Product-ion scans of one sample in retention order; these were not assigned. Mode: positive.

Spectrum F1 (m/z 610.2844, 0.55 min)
m/z 138.0570:0.059 155.0887:0.087 156.0839:0.046 167.0834:0.044 171.0587:0.043 189.0869:0.064 190.0602:0.052 228.0920:0.043 231.0508:0.046 268.1272:0.139 268.8311:0.043 285.9196:0.051 286.1431:0.180 287.1326:0.059 325.1418:0.049 343.1684:0.067 367.1847:0.046 396.0084:0.051 422.2165:0.118 428.3144:0.057 457.7003:0.047 553.2603:0.056 553.2916:0.052 554.2737:0.061 554.4644:0.044 607.2574:0.056 608.7294:0.070 610.2813:1.000.

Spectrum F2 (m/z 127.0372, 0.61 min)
m/z 81.0340:0.079 84.9583:0.529 98.9776:0.068 101.0314:0.109 101.0749:0.044 109.0502:0.055 117.0006:0.060 127.0379:1.000.

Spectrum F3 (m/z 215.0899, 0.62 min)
m/z 95.0865:0.107 116.0688:0.185 129.9897:0.081 133.1020:0.081 145.0000:0.068 152.0519:0.097 155.1079:0.058 167.0287:0.065 167.9500:0.104 168.0969:0.084 169.0613:0.159 170.0777:0.097 173.0637:0.071 179.0665:0.075 190.0362:0.075 191.9830:0.104 196.0986:0.068 198.0357:0.104 204.9776:0.052 215.0901:1.000.

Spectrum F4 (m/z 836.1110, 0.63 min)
m/z 114.9515:0.083 215.0495:0.121 215.0907:0.811 215.1741:0.093 285.0829:0.103 292.1037:0.097 309.9633:0.124 354.1165:0.093 366.1412:0.090 456.0395:0.135 476.7816:0.128 492.8027:0.131 530.4292:0.093 539.8500:0.138 552.4263:0.117 560.0734:0.135 577.3141:0.090 597.5659:0.114 643.9499:0.138 644.0069:1.000 645.0226:0.203 647.1188:0.086 648.2876:0.083 666.6577:0.093 671.8226:0.090 677.7966:0.093 707.5294:0.100 778.1957:0.090.

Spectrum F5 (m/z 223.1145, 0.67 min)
m/z 84.9601:0.024 97.0986:0.023 108.0516:0.025 118.0759:0.030 119.0722:0.087 120.0791:0.121 121.0834:0.027 129.0719:0.023 131.0459:0.022 135.1162:0.028 149.0552:0.022 157.0879:0.021 158.1006:0.085 163.0402:0.022 166.0542:0.035 176.0434:0.024 176.1069:1.000 177.1123:0.073 188.1304:0.027 190.9638:0.021 197.0758:0.024 199.1434:0.031 200.8647:0.027 219.9960:0.024 223.1167:0.044.

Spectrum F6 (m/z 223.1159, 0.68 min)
m/z 105.0706:0.033 119.0752:0.128 121.0801:0.023 130.0663:0.024 158.0985:0.176 159.9680:0.024 176.0677:0.023 176.1075:1.000 177.1140:0.117 194.1037:0.022 202.8696:0.033 216.9713:0.021 223.1152:0.148.

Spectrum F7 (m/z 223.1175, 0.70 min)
m/z 117.0644:0.036 119.0718:0.147 120.0783:0.052 132.0796:0.023 136.9238:0.021 158.0966:0.237 174.9779:0.020 176.1077:1.000 177.0474:0.023 177.0985:0.044 179.0043:0.028 186.9939:0.020 213.9798:0.036 216.9721:0.032 223.1171:0.064.

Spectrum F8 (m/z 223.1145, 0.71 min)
m/z 79.0539:0.023 116.0689:0.030 117.0568:0.021 118.0654:0.037 119.0007:0.024 119.0744:0.109 120.0786:0.039 130.0726:0.040 131.0892:0.030 132.0805:0.042 141.0701:0.029 141.9582:0.021 143.0748:0.040 149.0590:0.021 156.0796:0.040 158.0946:0.161 159.0939:0.033 163.0459:0.021 176.1086:1.000 177.1113:0.247 182.9876:0.052 188.9784:0.022.

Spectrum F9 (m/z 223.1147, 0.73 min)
m/z 119.0704:0.042 120.0831:0.053 132.0811:0.020 143.0712:0.020 158.0984:0.136 176.1072:1.000 177.1122:0.126 179.9630:0.024 184.9715:0.031 192.9691:0.023 195.0174:0.021 197.1296:0.023 204.1062:0.021 220.0213:0.021 223.1161:0.057.

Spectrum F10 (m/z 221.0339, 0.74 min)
m/z 85.0627:0.024 107.0487:0.034 111.1165:0.034 117.0612:0.031 118.0713:0.042 119.0740:0.152 127.0709:0.031 129.9889:0.027 131.0883:0.045 132.0875:0.058 143.0731:0.077 153.0114:0.022 156.0788:0.032 157.0917:0.051 158.0979:0.308 163.0323:0.031 163.0752:0.025 172.9543:0.028 176.1063:1.000 177.0840:0.028 177.1081:0.045 182.9481:0.031 202.1100:0.032 215.0268:0.025.

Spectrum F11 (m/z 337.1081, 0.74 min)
m/z 84.0794:0.047 85.0331:0.061 86.0599:0.043 112.9218:0.056 116.0718:0.045 169.1348:0.045 176.0981:0.043 177.0874:0.043 192.1010:0.123 200.1158:0.078 206.9815:0.040 217.0172:0.040 226.0952:0.043 226.1214:0.042 226.8936:0.057 250.7492:0.050 270.2625:0.057 271.9793:0.042 272.0624:0.056 274.9063:0.050 287.0790:0.047 290.0862:0.050 297.9718:0.052 298.0896:0.049 319.0812:0.061 335.1115:0.068 335.1888:0.059 337.1063:1.000.

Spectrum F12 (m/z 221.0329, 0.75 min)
m/z 102.9671:0.102 117.0386:0.037 117.0695:0.030 118.0667:0.036 119.0498:0.045 119.0742:0.059 129.0743:0.047 130.0773:0.043 132.0831:0.034 132.1064:0.039 139.0311:0.033 143.0684:0.036 144.0729:0.036 145.9954:0.033 149.0554:0.039 156.0381:0.036 156.0528:0.040 158.0623:0.032 158.0942:0.197 159.0997:0.082 169.0207:0.039 176.1059:1.000 177.1109:0.103 179.0670:0.036 193.0401:0.076 196.7779:0.034 211.0480:0.045 214.0499:0.042.

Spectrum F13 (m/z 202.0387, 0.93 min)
m/z 93.0675:0.088 100.9448:0.083 107.0494:0.091 115.0236:0.091 121.0651:0.425 122.0659:0.080 123.0423:0.154 124.0266:0.085 129.0196:0.328 130.0156:0.097 138.0267:1.000 146.0596:0.160 147.0462:0.097 150.9850:0.080 165.0564:0.088 167.9923:0.083 180.0016:0.083 180.0401:0.117 184.8566:0.108 188.0439:0.151 189.0520:0.080 191.0679:0.083 192.0189:0.083 192.9962:0.091 193.0201:0.142 193.0341:0.140 197.0623:0.085 202.0350:0.288.

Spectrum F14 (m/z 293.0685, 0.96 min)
m/z 97.0276:0.066 119.0489:0.132 124.0262:0.095 127.0732:0.083 129.0535:0.069 137.0481:0.118 138.0249:0.083 144.0307:0.080 158.1022:0.073 169.0646:0.071 176.9749:0.059 179.0754:0.071 189.0414:0.080 193.0199:0.059 193.0423:0.085 201.0408:0.071 202.0384:1.000 208.0317:0.064 210.9886:0.085 211.0300:0.215 212.0781:0.076 229.0403:0.109 239.0056:0.066 240.8049:0.066 253.0096:0.064 262.0273:0.061 271.1579:0.071 291.1387:0.066.

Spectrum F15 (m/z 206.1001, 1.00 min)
m/z 114.0400:0.023 115.0540:0.033 117.0554:0.034 117.0686:0.035 118.0643:0.111 128.0520:0.030 130.0638:0.036 132.0810:0.047 142.0641:0.069 143.0735:0.068 144.0794:0.114 146.0607:0.405 147.0632:0.027 159.0925:0.138 160.0746:0.020 170.0606:0.099 188.0715:1.000 189.0733:0.158.

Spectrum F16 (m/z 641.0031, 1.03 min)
m/z 150.0530:0.364 157.9008:0.455 289.8390:0.432 309.9801:0.386 311.0010:0.545 317.0150:0.455 327.1661:0.636 331.0018:0.568 355.1370:0.455 365.9210:0.545 378.0175:0.364 387.1978:0.432 391.8956:1.000 394.4374:0.727 417.4926:0.568 435.9816:0.409 446.9757:0.477 477.9795:0.591 488.4662:0.523 499.6523:0.455 510.8540:0.591 528.1311:0.568 532.2484:0.386 539.9982:0.500 569.9253:0.523 582.9049:0.409 602.0248:0.386.

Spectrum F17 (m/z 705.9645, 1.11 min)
m/z 89.1065:0.076 126.0583:0.054 213.0486:0.061 329.9141:0.080 333.9208:0.050 362.6633:0.069 370.9546:0.047 377.0506:0.052 439.0092:0.057 449.9536:0.069 453.9997:0.076 481.1644:0.080 484.7432:0.059 497.1823:0.061 526.5067:0.047 534.7347:0.052 536.9257:0.071 593.4010:0.078 602.0391:0.106 620.9462:0.061 622.0324:0.059 644.0103:1.000 644.9219:0.050 645.0137:0.092 650.6897:0.059 663.0421:0.066 665.9682:0.059 679.8118:0.052.

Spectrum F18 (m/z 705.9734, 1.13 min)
m/z 75.0436:0.071 83.0229:0.136 84.9116:0.101 126.0562:0.089 226.9517:0.089 289.9369:0.083 322.3590:0.098 338.1212:0.095 373.2552:0.074 395.9585:0.077 400.0540:0.071 429.3152:0.083 431.0166:0.071 439.9384:0.083 457.7480:0.083 488.0309:0.095 491.0817:0.080 508.0496:0.074 554.9265:0.089 562.4494:0.113 582.0295:0.131 593.7424:0.080 643.9368:0.187 644.0116:1.000 644.8249:0.089 645.0121:0.338 650.0140:0.080 705.9677:0.136.

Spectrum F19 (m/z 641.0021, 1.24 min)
m/z 213.1271:0.208 248.9987:0.167 256.9599:0.217 265.9448:0.200 272.9222:0.183 280.9745:0.217 286.0677:0.300 294.2584:0.242 302.0286:0.225 324.8985:0.158 329.9922:0.183 337.2073:0.267 396.4604:0.183 403.8532:0.292 416.0662:0.192 422.0513:0.225 466.5372:0.242 523.5410:0.183 539.9904:0.167 563.0905:0.217 570.9279:0.192 584.4357:0.233 597.9401:0.167 599.2640:0.183 602.0289:0.917 613.7365:0.200 620.2846:0.375 641.0079:1.000.

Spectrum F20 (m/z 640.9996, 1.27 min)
m/z 175.9611:0.451 209.0220:0.569 209.9621:0.431 254.0028:0.373 262.1876:0.412 277.0281:0.412 290.0060:0.431 334.1154:0.549 339.2066:0.412 341.9819:0.392 347.9630:0.373 362.9676:0.392 384.8852:0.510 398.0938:0.431 462.8099:0.451 468.0249:0.471 487.4087:0.569 496.0783:0.471 542.8460:0.412 565.1995:0.471 566.3069:0.627 598.1331:0.510 602.0237:0.647 621.9188:0.471 622.0182:0.510 623.0385:0.824 638.7839:0.451 641.0079:1.000.

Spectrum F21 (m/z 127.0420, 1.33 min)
m/z 84.9590:1.000 102.9730:0.080 124.0222:0.095 127.0394:0.612.

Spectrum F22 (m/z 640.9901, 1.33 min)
m/z 170.9650:0.542 186.9591:0.417 268.8714:0.542 270.9228:0.458 288.0107:0.521 309.9556:0.917 312.9977:0.479 321.2027:0.479 354.1435:0.417 374.0816:0.438 394.9619:0.396 411.3050:0.604 418.0071:0.417 436.8048:0.542 455.9738:0.458 464.8942:0.458 467.1935:0.438 467.4090:0.438 493.2157:0.479 499.2050:0.562 520.9553:0.417 534.8223:0.479 554.3194:0.500 602.0138:0.812 620.7994:0.562 622.0323:0.562 639.3092:0.458 640.9879:1.000.

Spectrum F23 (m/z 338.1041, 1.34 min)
m/z 83.0840:0.304 148.0333:0.165 164.0441:0.200 169.0267:0.183 186.9980:0.226 191.0104:0.226 202.9301:0.165 267.8362:0.157 280.9448:0.139 281.1421:0.139 302.0605:0.209 313.2049:0.261 315.9470:0.148 316.8937:0.400 321.3017:0.365 330.9112:0.226 331.2154:0.313 332.2127:0.183 335.9334:0.174 336.1140:0.270 338.1036:1.000.

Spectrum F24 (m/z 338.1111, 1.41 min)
m/z 151.0938:0.244 154.9365:0.202 175.0228:0.235 192.0615:0.210 194.9074:0.151 205.0920:0.185 233.9269:0.235 244.0194:0.151 244.9976:0.210 264.0516:0.302 269.0683:0.176 281.8446:0.151 297.8824:0.261 298.9473:0.202 300.9072:0.235 304.9408:0.143 305.6994:0.202 305.9489:0.185 310.0780:0.193 312.9292:0.151 313.2173:0.462 315.8814:0.235 326.9120:0.202 331.2145:0.210 335.1602:0.202 338.1082:1.000.

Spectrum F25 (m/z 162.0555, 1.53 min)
m/z 84.9601:0.052 116.0492:0.113 119.0501:0.084 121.0593:0.087 130.0472:0.060 131.9331:0.079 134.0586:0.142 135.0620:0.050 139.9892:0.092 144.0454:0.066 148.0517:0.076 158.0051:0.097 162.0579:1.000.

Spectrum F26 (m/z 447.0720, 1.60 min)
m/z 84.9616:0.075 92.0539:0.075 108.0425:0.156 157.0103:0.159 165.0122:0.075 178.9981:0.090 200.8712:0.072 219.0217:0.113 252.0892:0.093 270.0675:0.116 282.0340:0.081 285.0206:1.000 287.0008:0.093 287.0212:0.101 299.0164:0.075 318.0622:0.171 324.0207:0.072 326.0128:0.081 336.0765:0.156 390.0546:0.093 393.1768:0.084 396.4128:0.101 398.0359:0.078 399.4749:0.070 404.9638:0.072 421.9569:0.067 430.0738:0.070 447.0690:0.099.

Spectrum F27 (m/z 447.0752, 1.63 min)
m/z 124.0414:0.113 139.0463:0.044 156.0112:0.065 172.0752:0.048 201.0068:0.094 203.1130:0.062 227.8811:0.050 236.0908:0.060 245.0367:0.071 247.0361:0.050 254.1022:0.129 255.1067:0.065 270.1130:0.054 271.0155:0.052 284.9879:0.133 285.0208:1.000 286.0229:0.204 287.0168:0.406 318.0700:0.258 319.0643:0.046 320.0545:0.050 326.8236:0.060 329.0300:0.104 336.0670:0.081 370.8478:0.054 371.1345:0.079 375.9710:0.058 384.8959:0.058.

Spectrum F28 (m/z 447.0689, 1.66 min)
m/z 83.9937:0.072 108.0422:0.098 127.0396:0.093 129.0071:0.041 130.0144:0.117 132.0142:0.053 134.0447:0.041 155.9819:0.064 156.0124:0.055 187.0829:0.046 204.0638:0.045 218.0870:0.046 254.1042:0.129 255.0553:0.048 255.1098:0.052 270.1034:0.050 272.1059:0.057 285.0216:1.000 286.0233:0.251 286.0962:0.059 287.0206:0.236 303.1597:0.055 318.0621:0.120 329.9818:0.060 336.0749:0.134 378.9290:0.046 410.0565:0.043 447.0689:0.071.

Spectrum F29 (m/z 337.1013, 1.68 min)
m/z 130.0669:1.000 163.1292:0.584 192.0332:0.521 224.9142:0.438 228.1092:0.396 259.0447:0.417 260.0871:0.646 268.1929:0.521 271.1089:0.687 277.0943:0.375 283.0317:0.542 284.0754:0.417 286.3424:0.521 293.1947:0.458 310.1589:0.500 314.8987:0.563 320.1523:0.354 321.1992:0.646 334.9959:0.792.

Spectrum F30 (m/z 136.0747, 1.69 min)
m/z 93.0703:0.038 97.0294:0.051 105.0327:0.225 133.9779:0.044 136.0753:1.000.

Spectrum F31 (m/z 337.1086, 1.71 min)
m/z 129.1030:0.050 130.0663:0.073 138.0560:0.038 146.0583:0.042 174.0554:0.031 181.0520:0.061 186.9378:0.050 188.9991:0.036 206.9231:0.038 209.1189:0.052 238.0402:0.031 242.9320:0.029 266.0605:0.038 266.0938:0.040 267.9366:0.042 277.0677:0.042 279.8825:0.066 282.0310:0.042 283.1128:0.047 290.6968:0.057 300.2150:0.043 303.0451:0.055 328.9231:0.035 331.2166:0.071 337.1052:1.000.

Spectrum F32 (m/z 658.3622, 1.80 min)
m/z 127.0389:0.106 127.0861:0.133 151.1253:0.069 155.0795:0.151 195.1044:0.099 213.1242:0.073 215.1108:0.078 252.1303:0.170 310.1833:0.179 311.1734:0.099 311.1938:0.083 341.9308:0.069 348.6581:0.112 349.1822:0.076 370.0045:0.067 442.0350:0.064 446.5071:0.064 475.0251:0.106 494.9799:0.083 504.2889:0.305 505.2816:0.149 518.2872:0.076 526.8168:0.094 528.3196:0.073 623.0035:0.073 641.5239:0.076 647.6691:0.076 658.3561:1.000.

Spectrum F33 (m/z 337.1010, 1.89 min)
m/z 102.0561:0.047 130.0660:0.107 134.1070:0.051 146.0166:0.065 163.9191:0.038 177.0151:0.062 177.0765:0.045 194.9417:0.051 199.9779:0.062 214.9163:0.058 217.0042:0.049 226.0412:0.069 234.9915:0.078 238.0402:0.047 241.0469:0.036 249.0425:0.042 252.0131:0.049 254.2952:0.091 264.8207:0.049 273.0732:0.036 274.9417:0.045 282.0035:0.047 295.0393:0.036 309.1109:0.045 315.8850:0.054 335.1800:0.071 337.1044:1.000.

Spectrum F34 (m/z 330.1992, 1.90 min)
m/z 86.0955:0.564 98.0593:0.144 110.0704:0.094 116.0685:0.166 126.0585:0.160 149.0583:0.120 155.0824:0.208 156.0781:0.731 157.0775:0.079 167.1199:0.074 169.1338:0.179 177.1005:0.081 183.1497:1.000 184.1540:0.136 195.1088:0.147 211.1458:0.313 212.1479:0.252 213.1252:0.072 214.1295:0.116 225.1297:0.418 239.2351:0.074 244.8160:0.083 255.1447:0.188 274.1574:0.588 294.1811:0.232 312.1971:0.142 321.6952:0.090 330.2025:0.669.

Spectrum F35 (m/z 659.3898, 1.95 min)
m/z 170.1376:0.090 177.0615:0.093 183.1499:0.135 195.1171:0.314 201.1270:0.087 211.1442:0.144 252.1363:0.125 310.1495:0.093 310.1756:0.269 312.1967:0.093 313.2163:0.131 343.9810:0.099 349.1869:0.093 380.9299:0.087 407.2298:0.240 409.2324:0.093 427.9911:0.090 438.4899:0.093 449.2550:0.336 450.2567:0.115 464.1950:0.112 504.2883:0.298 507.0382:0.122 510.5001:0.090 511.9910:0.115 546.8685:0.131 642.7225:0.099 659.3918:1.000.

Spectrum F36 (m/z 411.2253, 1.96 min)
m/z 124.1102:0.100 126.0568:0.159 130.9946:0.097 156.0758:0.221 157.0790:0.100 195.1120:0.230 209.0339:0.118 212.1258:0.159 215.1440:0.106 230.1372:0.100 231.1435:0.180 256.1446:0.100 257.1067:0.089 257.9021:0.097 309.1813:0.168 322.1465:0.089 336.1940:0.089 340.2183:0.121 369.2019:0.251 369.4475:0.094 370.2285:0.139 386.2120:0.130 391.9416:0.112 393.2161:1.000 393.7100:0.431 402.2119:0.130 402.7216:0.153 411.2290:0.260.

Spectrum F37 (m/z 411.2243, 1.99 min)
m/z 138.0611:0.038 156.0778:0.216 164.1116:0.040 167.1204:0.046 191.0159:0.036 212.1302:0.035 230.1413:0.290 232.1530:0.041 248.1509:0.077 309.1868:0.058 330.1961:0.064 331.6833:0.032 337.1749:0.031 353.2093:0.035 369.2022:0.240 369.7019:0.057 384.2021:0.077 384.7009:0.036 389.0271:0.031 393.2132:1.000 393.6552:0.044 393.7173:0.438 394.2174:0.156 400.8685:0.032 402.2187:0.173 402.6830:0.044 402.7241:0.133 411.2242:0.307.

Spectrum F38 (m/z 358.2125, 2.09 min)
m/z 86.0982:0.108 116.0713:0.174 126.0575:0.071 126.0879:0.066 142.1241:1.000 143.1364:0.092 144.1221:0.066 156.0757:0.224 181.0476:0.084 186.9205:0.069 208.0923:0.116 213.1270:0.074 225.1267:0.079 229.1156:0.090 243.0300:0.074 245.0959:0.074 267.1689:0.113 273.0805:0.066 274.1573:0.166 283.1831:0.100 288.8953:0.069 294.1872:0.098 307.0617:0.100 328.9633:0.074 333.2595:0.095 336.2073:0.069 339.0698:0.074 358.2099:0.562.

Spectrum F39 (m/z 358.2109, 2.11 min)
m/z 86.0965:0.064 98.0614:0.061 100.0774:0.061 110.0711:0.065 111.0800:0.033 124.1189:0.037 126.0580:0.059 133.1014:0.037 142.1224:1.000 156.0781:0.217 157.0813:0.075 167.1197:0.040 177.1025:0.036 195.1148:0.069 196.0616:0.045 196.1187:0.057 239.1727:0.075 240.1735:0.034 265.9442:0.034 267.1860:0.036 274.1586:0.035 275.2872:0.038 294.1805:0.039 320.9412:0.040 338.2102:0.038 347.7716:0.048 352.1968:0.124 358.2148:0.337.

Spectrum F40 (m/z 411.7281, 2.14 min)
m/z 156.0755:0.391 174.0738:0.052 194.1163:0.049 195.0816:0.044 195.1166:0.084 203.0994:0.059 212.1219:0.052 225.1259:0.044 230.1395:0.201 231.1426:0.059 238.9913:0.048 248.1483:0.090 261.1615:0.049 265.1256:0.046 294.1780:0.046 309.1809:0.156 312.1929:0.054 352.2042:0.110 369.2047:0.129 370.2064:0.060 384.2151:0.050 393.2145:1.000 393.7157:0.546 394.2170:0.111 394.7159:0.058 402.2179:0.160 402.6931:0.082 402.7247:0.121.

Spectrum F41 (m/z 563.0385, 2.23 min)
m/z 156.0130:0.026 271.0320:0.044 290.0938:0.021 292.9569:0.030 293.0135:1.000 294.0128:0.105 295.0092:0.104 311.0205:0.066 325.0011:0.021 326.9913:0.022 342.0032:0.022 364.0143:0.027 383.1339:0.021 410.0354:0.021 464.1897:0.023 467.5052:0.025 480.5177:0.022 501.1246:0.021 548.2344:0.023 549.1810:0.021 552.9976:0.020 560.3125:0.023.

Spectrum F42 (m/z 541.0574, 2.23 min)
m/z 96.9768:0.036 139.0418:0.026 155.8997:0.035 156.0114:0.522 166.0651:0.026 187.0823:0.027 206.9254:0.027 223.0098:0.028 233.8830:0.040 242.9536:0.029 269.0584:0.038 269.1137:0.039 269.1527:0.053 270.7825:0.030 271.0317:1.000 272.0381:0.102 273.0239:0.044 309.1060:0.036 327.0866:0.034 370.0281:0.027 389.9157:0.028 401.8853:0.030 406.9511:0.030 415.4972:0.037 420.0565:0.034 424.9267:0.034 503.0988:0.032 515.5365:0.036.

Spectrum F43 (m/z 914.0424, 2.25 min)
m/z 138.0525:0.072 271.0329:0.161 293.0132:1.000 311.0264:0.072 377.1012:0.074 383.8908:0.079 417.0714:0.105 422.9464:0.072 424.9943:0.090 437.4739:0.077 438.0089:0.100 478.0311:0.072 547.9832:0.074 563.0427:0.069 597.0107:0.097 615.9792:0.069 621.0123:0.082 640.4744:0.072 641.6955:0.079 643.9706:0.085 668.0789:0.069 675.9156:0.069 689.0671:0.072 692.9327:0.074 695.0764:0.097 739.9435:0.087 801.1361:0.079 851.9428:0.092.

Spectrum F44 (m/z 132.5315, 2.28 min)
m/z 80.0084:0.076 86.0746:0.064 92.9007:0.064 98.0232:0.168 103.0484:0.076 107.0246:0.500 113.0178:0.107 115.9418:0.064 116.0299:0.186 121.0237:0.354 122.0186:0.253 125.0363:0.091 127.0011:0.082 130.0261:1.000 130.0730:0.104 130.1530:0.107 130.9960:0.094.

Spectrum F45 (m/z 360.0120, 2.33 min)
m/z 87.0635:0.076 110.0704:0.118 124.1132:0.056 126.0598:0.220 142.1226:1.000 143.1259:0.204 145.0446:0.079 156.0772:0.176 165.0525:0.076 165.0942:0.058 166.0563:0.056 179.1169:0.060 189.0991:0.067 195.1029:0.058 197.1287:0.100 209.9357:0.067 266.9243:0.083 267.1324:0.060 270.9451:0.062 274.1568:0.201 288.7252:0.086 289.1285:0.074 295.1828:0.065 313.9486:0.067 339.2001:0.076 346.1432:0.058 352.2005:0.197 358.2162:0.312.

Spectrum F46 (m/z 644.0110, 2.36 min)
m/z 151.0375:0.023 244.1339:0.028 246.9412:0.027 313.0081:0.029 333.1629:0.024 335.9893:0.031 352.9610:0.027 362.4488:0.025 413.1627:0.024 426.7307:0.028 431.1880:0.033 484.0577:0.030 496.2405:0.029 501.4790:0.026 508.7323:0.029 510.2857:0.025 518.3066:0.029 531.5764:0.029 534.6743:0.025 562.0073:0.026 602.0162:0.051 613.0904:0.028 613.4943:0.029 622.9492:0.037 628.4683:0.030 641.0078:0.152 641.5001:0.049 644.0103:1.000.

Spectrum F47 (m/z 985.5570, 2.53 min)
m/z 155.1192:0.056 197.0398:0.056 223.0715:0.054 229.2009:0.066 265.0866:0.080 307.0141:0.089 366.1213:0.053 432.3339:0.058 452.0839:0.058 486.1779:0.056 493.2354:0.068 493.2798:1.000 494.2840:0.150 495.2970:0.072 552.1773:0.058 579.2732:0.054 595.3362:0.058 614.5179:0.054 622.0352:0.058 626.7162:0.054 630.9547:0.054 658.2569:0.101 735.9809:0.066 762.2787:0.064 762.4374:0.056 783.3926:0.062 877.9784:0.070 962.5921:0.064.

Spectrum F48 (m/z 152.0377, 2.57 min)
m/z 110.0596:0.303 113.9178:0.337 113.9426:0.270 117.0532:0.202 118.0637:0.270 130.0619:0.966 131.0688:0.517 131.9739:0.393 132.0842:0.191 133.0061:0.393 138.0340:0.348 139.0482:1.000 141.0343:0.247 142.0647:0.540 143.0720:0.584 143.1837:0.303 152.0397:0.921.

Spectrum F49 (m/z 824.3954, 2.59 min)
m/z 126.0536:0.118 138.0562:0.443 144.0676:0.188 168.0679:0.554 186.0761:0.322 199.1091:0.290 200.1401:0.166 204.0868:1.000 219.2318:0.105 234.1168:0.108 329.1845:0.131 366.1289:0.465 367.1363:0.134 512.1949:0.239 539.3688:0.108 545.2945:0.500 554.0433:0.118 558.7398:0.143 577.2007:0.178 587.1580:0.108 589.7538:0.118 638.2826:0.111 644.0278:0.118 670.8663:0.191 692.8509:0.105 755.9998:0.108 771.4661:0.127 772.4013:0.121.

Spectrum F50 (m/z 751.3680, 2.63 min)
m/z 91.0389:0.039 126.0560:0.164 138.0545:0.477 139.0595:0.054 144.0648:0.084 168.0659:0.399 169.0672:0.065 171.1121:0.060 181.0950:0.095 186.0761:0.170 199.1086:0.060 200.1090:0.035 204.0872:0.627 205.0892:0.067 294.1808:0.070 312.1905:0.046 347.1878:0.034 366.1407:1.000 367.1421:0.234 427.2388:0.043 528.2817:0.035 538.3693:0.047 545.2919:0.331 546.2970:0.099 589.3147:0.094 589.8143:0.102 670.3387:0.099 670.8478:0.058.

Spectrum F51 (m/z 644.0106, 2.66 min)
m/z 116.0560:0.057 116.0719:0.061 126.0552:0.050 132.0978:0.098 164.0620:0.070 177.0586:0.072 189.9415:0.052 315.9458:0.061 351.9803:0.059 360.2137:0.057 393.8287:0.061 414.9952:0.059 415.1519:0.050 417.8533:0.055 440.9590:0.065 447.9913:0.055 455.7155:0.050 510.1404:0.059 531.2458:0.050 531.6251:0.055 575.9821:0.061 577.5788:0.052 582.7560:0.055 596.0397:0.052 601.2144:0.074 602.0367:0.103 641.0101:0.135 644.0161:1.000.

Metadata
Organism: Homo sapiens
MS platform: impact
Sample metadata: method: C18 reverse phase, ESI positive, Maxis Impact HD; extract: ethanol-water (9:1); time: day 2; clinical group: healthy; material: feces
Project: Malawi Legume Study
Keywords: Stool, metabolomics
Accession: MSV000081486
